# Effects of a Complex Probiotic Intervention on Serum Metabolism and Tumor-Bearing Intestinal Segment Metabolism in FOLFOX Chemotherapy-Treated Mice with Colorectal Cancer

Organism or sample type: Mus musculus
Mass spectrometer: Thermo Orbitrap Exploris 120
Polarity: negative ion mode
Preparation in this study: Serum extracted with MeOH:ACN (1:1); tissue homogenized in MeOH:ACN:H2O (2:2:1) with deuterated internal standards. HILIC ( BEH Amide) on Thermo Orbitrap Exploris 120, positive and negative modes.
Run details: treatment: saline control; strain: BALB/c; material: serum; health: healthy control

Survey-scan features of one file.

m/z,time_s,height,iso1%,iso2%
146.024,47,1.2e5,-,-
833.567,47,1.0e5,-,-
96.956,47,1.0e5,-,-
870.579,47,7.2e5,61,-
127.001,47,4.3e5,-,-
484.273,47,2.5e5,-,-
886.614,47,1.4e5,-,-
873.601,48,1.7e6,57,-
868.563,48,7.3e5,51,-
315.216,48,6.6e5,19,-
218.045,48,6.3e5,-,-
898.614,48,2.2e5,-,-
860.602,48,1.9e5,-,-
261.024,48,1.8e5,-,-
137.035,48,1.8e5,-,-
920.596,48,1.4e5,-,-
777.455,48,1.4e5,-,-
376.066,48,1.1e5,-,-
608.285,48,9.9e4,-,-
449.325,48,9.8e4,-,-
761.529,48,9.0e4,-,-
833.513,48,8.8e4,-,-
834.581,49,3.8e5,50,-
892.562,49,3.1e5,56,-
207.059,49,2.9e5,-,-
397.013,49,2.5e5,-,-
982.594,49,2.5e5,-,-
778.532,49,1.9e5,-,-
445.295,49,1.8e5,-,-
473.325,49,1.7e5,-,-
239.091,49,1.6e5,-,-
133.050,49,1.6e5,-,-
294.178,49,1.4e5,-,-
972.550,49,1.3e5,93,-
233.154,49,1.3e5,-,-
929.544,49,1.2e5,-,-
234.961,49,9.3e4,-,-
278.050,49,4.4e5,-,-
184.985,49,3.8e5,-,-
954.559,49,3.1e5,67,-
465.284,49,3.0e5,-,-
313.201,49,2.0e5,-,-
395.169,49,2.0e5,-,-
412.987,49,1.9e5,-,-
957.579,49,1.7e5,-,-
894.577,49,1.7e5,-,-
931.564,49,1.2e5,-,-
791.470,49,1.0e5,-,-
280.066,50,1.5e6,11,-
369.227,50,1.1e6,24,-
255.046,50,7.6e5,-,-
240.035,50,7.3e5,-,-
443.315,50,4.8e5,-,-
493.279,50,4.5e5,-,-
375.181,50,3.0e5,-,-
135.066,50,3.0e5,-,-
363.251,50,2.7e5,-,-
253.030,50,2.6e5,-,-
405.263,50,2.4e5,-,-
473.201,50,2.3e5,-,-
162.939,50,1.8e5,-,-
970.536,50,1.7e5,-,-
236.004,50,1.7e5,-,-
432.223,50,1.7e5,-,-
430.206,50,1.5e5,-,-
507.367,50,1.4e5,-,-
271.154,50,1.3e5,-,-
393.263,50,1.3e5,-,-
184.051,50,1.1e5,-,-
250.056,50,1.1e5,-,-
297.152,50,1.0e5,-,-
445.330,50,9.9e4,-,-
339.253,51,1.4e6,-,-
146.965,51,1.1e6,-,-
87.045,51,1.1e6,-,-
517.388,51,6.1e5,36,-
171.986,51,6.1e5,-,-
353.232,51,5.7e5,27,-
899.681,51,3.8e5,73,-
254.014,51,3.8e5,-,-
195.086,51,3.1e5,-,-
157.050,51,2.9e5,-,-
187.959,51,2.8e5,-,-
143.071,51,2.2e5,-,-
489.356,51,2.2e5,-,-
765.455,51,2.1e5,-,-
431.209,51,1.7e5,-,-
361.236,51,1.6e5,-,-
514.274,51,1.5e5,-,-
533.383,51,1.5e5,-,-
515.372,51,1.5e5,-,-
998.570,51,1.5e5,-,-
103.956,51,1.4e5,-,-
417.299,51,1.4e5,-,-
784.519,51,1.3e5,-,-
344.959,51,1.1e5,-,-
229.019,51,1.1e5,-,-
445.206,51,1.1e5,-,-
170.996,51,1.8e6,-,-
212.980,51,1.6e6,7,10
325.237,51,1.0e6,-,-
174.055,51,9.6e5,-,-
200.128,51,5.4e5,-,-
329.232,51,3.4e5,-,-
595.492,51,2.7e5,-,-
409.294,51,2.3e5,-,-
322.977,51,1.9e5,-,-
432.975,51,1.7e5,-,-
235.045,51,1.4e5,-,-
293.050,51,1.3e5,-,-
285.009,51,1.3e5,-,-
221.154,51,1.2e5,-,-
448.949,51,1.2e5,-,-
417.001,51,1.2e5,-,-
437.325,51,1.1e5,-,-
143.034,51,1.0e5,-,-
295.066,51,9.6e4,-,-
169.011,52,1.7e6,7,-
327.253,52,5.1e5,-,-
244.997,52,5.0e5,-,-
272.992,52,4.3e5,-,-
300.986,52,3.8e5,-,-
307.003,52,3.7e5,-,-
192.022,52,1.7e5,-,-
144.967,52,1.5e5,-,-
365.268,52,1.4e5,-,-
130.022,52,1.4e5,-,-
362.076,52,1.2e5,-,-
368.214,52,1.1e5,-,-
319.121,52,1.1e5,-,-
577.372,53,2.7e5,-,-
365.088,53,2.5e5,-,-
337.068,53,1.5e5,-,-
175.941,53,1.1e5,-,-
172.040,53,1.0e5,-,-
99.008,53,1.5e6,-,-
389.107,53,9.0e5,15,-
361.113,53,8.6e5,24,-
301.091,53,8.3e5,16,-
173.118,53,6.0e5,-,-
363.072,53,4.1e5,-,-
259.190,53,4.1e5,-,-
433.001,53,2.6e5,-,-
287.185,53,2.5e5,-,-
364.088,53,2.4e5,-,-
251.077,53,2.3e5,-,-
902.543,53,2.2e5,-,-
345.093,53,1.8e5,-,-
392.005,53,1.3e5,-,-
517.255,54,3.1e5,-,-
417.024,54,3.0e5,-,-
411.009,54,1.7e5,-,-
754.458,54,1.5e5,-,-
437.072,54,1.3e5,-,-
542.997,54,1.3e5,-,-
507.035,54,1.2e5,-,-
982.621,55,1.6e6,55,32
479.299,55,1.4e6,40,-
323.002,55,9.3e5,-,-
501.281,55,3.0e5,-,-
627.278,55,2.2e5,-,-
1007.623,55,1.8e5,67,-
117.928,55,1.4e5,-,-
377.159,55,1.2e5,-,-
499.089,55,1.1e5,-,-
968.605,55,1.1e5,-,-
578.375,55,1.0e5,-,-
512.085,55,9.5e4,-,-
115.039,55,1.9e6,6,-
569.331,55,1.1e6,31,-
87.005,55,9.2e5,-,-
297.982,55,8.5e5,-,-
543.022,55,8.0e5,22,-
541.336,55,6.2e5,-,-
873.064,55,5.3e5,35,-
121.999,55,4.5e5,-,-
487.271,55,4.4e5,-,-
483.271,55,4.2e5,-,-
335.077,55,3.9e5,-,-
611.304,55,3.8e5,-,-
980.603,55,3.8e5,50,-
930.590,55,3.7e5,51,-
978.587,55,3.6e5,69,-
738.022,55,3.5e5,-,-
753.996,55,3.0e5,-,-
618.274,55,2.7e5,-,-
127.014,55,2.4e5,-,-
558.996,55,2.3e5,-,-
349.057,55,2.2e5,-,-
1174.610,55,1.9e5,-,-
128.046,55,1.9e5,-,-
974.015,55,1.7e5,-,-
722.048,55,1.6e5,-,-
683.098,55,1.5e5,-,-
335.151,55,1.3e5,-,-
769.970,55,1.2e5,-,-
199.169,55,1.2e5,-,-
949.477,55,1.0e5,-,-
523.009,55,1.0e5,-,-
123.978,55,9.1e4,-,-
